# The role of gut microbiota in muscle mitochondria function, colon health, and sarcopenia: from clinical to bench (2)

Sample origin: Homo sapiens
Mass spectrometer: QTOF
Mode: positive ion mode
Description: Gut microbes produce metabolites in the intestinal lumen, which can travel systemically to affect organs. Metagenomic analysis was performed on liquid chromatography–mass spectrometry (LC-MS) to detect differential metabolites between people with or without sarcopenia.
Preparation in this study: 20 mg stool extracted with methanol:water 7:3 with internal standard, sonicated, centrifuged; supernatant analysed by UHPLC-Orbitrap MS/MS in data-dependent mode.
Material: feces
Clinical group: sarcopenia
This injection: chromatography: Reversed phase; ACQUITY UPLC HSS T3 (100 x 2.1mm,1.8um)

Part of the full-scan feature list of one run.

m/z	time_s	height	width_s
417.3	672	8.5e3	9
443.4	673	5.3e3	4
600.4	676	2.5e3	4
593.3	688	3.7e3	3
427.4	693	1.1e5	4
485.4	693	3.9e4	4
445.4	693	2.2e4	4
165.1	693	3.7e3	4
338.3	696	2.8e3	5
445.4	700	1.7e4	4
485.4	702	2.5e4	4
459.3	706	2.4e4	5
121.1	710	1.3e4	279
185.1	723	2.4e3	12
227.1	724	4.2e3	4
104.1	725	6.5e3	3
269.0	726	2.4e4	2
105.0	726	1.4e4	3
187.0	726	7.6e3	2
433.0	726	5.4e3	2
351.0	726	5.4e3	2
515.0	726	3.7e3	2
285.0	726	5.7e3	2
345.0	727	3.8e3	1
263.0	727	5.4e3	2
124.0	728	3.3e3	3
323.0	728	3.0e3	2
421.0	728	2.8e3	2
181.0	728	5.8e3	16
241.0	728	5.2e3	2
339.0	729	1.1e4	9
497.0	729	3.8e3	5
157.0	729	3.4e3	10
298.0	729	2.7e3	5
257.0	730	6.6e4	4
99.0	730	4.1e4	8
415.0	730	1.8e4	3
140.0	730	1.1e4	8
572.9	730	6.7e3	3
274.9	730	2.9e3	6
158.0	731	3.8e3	8
185.1	740	3.1e3	21
922.0	746	1.0e5	18
99.0	758	1.7e4	9
99.0	766	2.9e3	2
922.0	773	1.8e5	27
104.0	780	5.4e3	46
922.0	792	2.1e5	20
173.0	794	2.8e3	9
159.0	801	3.3e3	16
922.0	805	2.1e5	30
173.0	808	3.3e3	14
159.0	812	3.7e3	4
173.0	817	3.5e3	13
159.0	818	4.1e3	2
159.0	831	5.2e3	20
922.0	832	2.1e5	2
173.0	835	3.0e3	5
